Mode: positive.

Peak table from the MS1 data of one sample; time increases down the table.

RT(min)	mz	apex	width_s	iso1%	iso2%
3.31	736.380	7.7e3	3	84	-
3.31	642.312	4.1e3	3	-	-
3.31	642.516	3.9e3	2	-	-
3.31	802.896	2.8e3	3	-	-
3.31	642.715	2.6e3	3	-	-
3.32	660.293	3.6e3	3	-	-
3.32	445.286	2.7e3	3	-	-
3.32	602.852	9.1e3	2	64	-
3.32	285.131	4.1e3	2	-	-
3.32	796.080	3.5e3	3	126	-
3.32	851.831	2.6e3	3	74	-
3.33	597.567	8.5e3	3	-	-
3.33	597.315	6.9e3	2	77	-
3.33	840.839	6.7e3	3	95	-
3.33	118.064	6.4e3	5	-	-
3.33	987.223	6.2e3	3	-	-
3.33	859.808	5.9e3	2	73	-
3.33	757.710	5.3e3	3	130	-
3.33	369.146	4.1e3	3	-	-
3.33	797.968	3.5e3	3	-	-
3.33	598.068	3.0e3	3	-	-
3.33	798.173	3.0e3	3	-	-
3.33	247.086	2.7e3	2	-	-
3.33	236.073	2.6e3	9	-	-
3.33	987.477	1.4e4	3	102	-
3.33	714.896	1.0e4	5	-	-
3.33	185.115	1.0e4	1	-	-
3.33	952.521	8.6e3	5	-	-
3.33	988.227	7.9e3	3	-	-
3.33	952.408	7.4e3	4	113	-
3.33	659.751	6.6e3	2	-	-
3.33	757.718	6.1e3	3	112	-
3.33	715.061	4.8e3	2	-	-
3.33	779.976	4.5e3	5	-	-
3.33	801.159	3.5e3	2	-	-
3.33	800.909	3.5e3	2	58	-
3.33	797.775	3.5e3	3	-	-
3.33	790.382	2.7e3	2	-	-
3.33	845.969	2.7e3	2	-	-
3.33	289.926	2.5e3	31	-	-
3.34	857.470	1.3e4	4	-	-
3.34	952.633	9.5e3	4	-	-
3.34	952.965	4.2e3	5	-	-
3.34	830.674	2.8e3	3	-	-
3.34	712.087	2.7e3	3	-	-
3.34	996.968	2.4e3	2	90	-
3.34	952.859	5.1e3	5	-	-
3.34	766.702	3.2e3	4	-	-
3.34	219.896	2.7e3	6	-	-
3.34	672.308	2.6e3	3	90	-
3.34	474.669	2.5e3	2	52	-
3.35	705.226	3.5e3	4	-	-
3.35	846.069	3.3e3	3	-	-
3.35	467.300	2.4e3	2	55	-
3.35	779.797	1.1e4	4	-	-
3.35	857.572	1.1e4	3	-	-
3.35	529.332	8.1e3	2	26	-
3.36	659.827	6.2e3	3	-	-
3.36	465.552	6.2e3	3	74	-
3.36	282.903	3.9e3	6	-	-
3.36	555.255	2.5e3	3	55	-
3.36	302.926	2.4e3	32	-	-
3.36	703.271	4.5e3	3	104	-
3.36	697.822	4.0e3	3	40	-
3.36	690.620	3.4e3	3	93	-
3.36	527.709	2.7e3	2	-	-
3.36	527.956	2.6e3	2	57	-
3.36	241.995	2.4e3	10	-	-
3.37	257.135	4.1e3	4	-	-
3.37	282.907	4.1e3	8	-	-
3.37	145.000	2.5e3	6	-	-
3.37	370.508	2.5e3	3	78	-
3.37	942.393	6.9e3	3	107	-
3.37	641.247	3.4e3	3	110	-
3.37	698.334	2.6e3	3	-	-
3.38	239.966	1.0e4	31	-	-
3.38	999.004	6.6e3	4	-	-
3.38	830.590	2.6e3	3	-	-
3.38	535.558	2.4e3	2	-	-
3.38	998.692	1.4e4	3	-	-
3.38	939.883	8.7e3	3	-	-
3.38	494.776	3.7e3	2	-	-
3.38	888.117	3.5e3	3	-	-
3.38	203.033	2.9e3	4	-	-
3.38	697.338	2.9e3	2	-	-
3.39	940.062	1.2e4	5	-	-
3.39	537.796	1.0e4	2	61	-
3.39	939.825	7.4e3	3	-	-
3.39	118.122	6.5e3	3	-	-
3.39	888.006	4.9e3	2	-	-
3.39	530.318	4.1e3	3	37	-
3.39	715.375	3.5e3	3	45	-
3.39	236.070	2.5e3	2	-	-
3.40	887.895	5.6e3	5	-	-
3.41	991.376	3.7e3	4	-	-
3.41	834.415	3.1e3	3	103	-
3.41	991.315	3.7e3	3	-	-
3.41	834.911	3.3e3	3	-	-
3.41	236.999	3.3e3	4	-	-
3.41	933.179	2.9e3	3	-	-
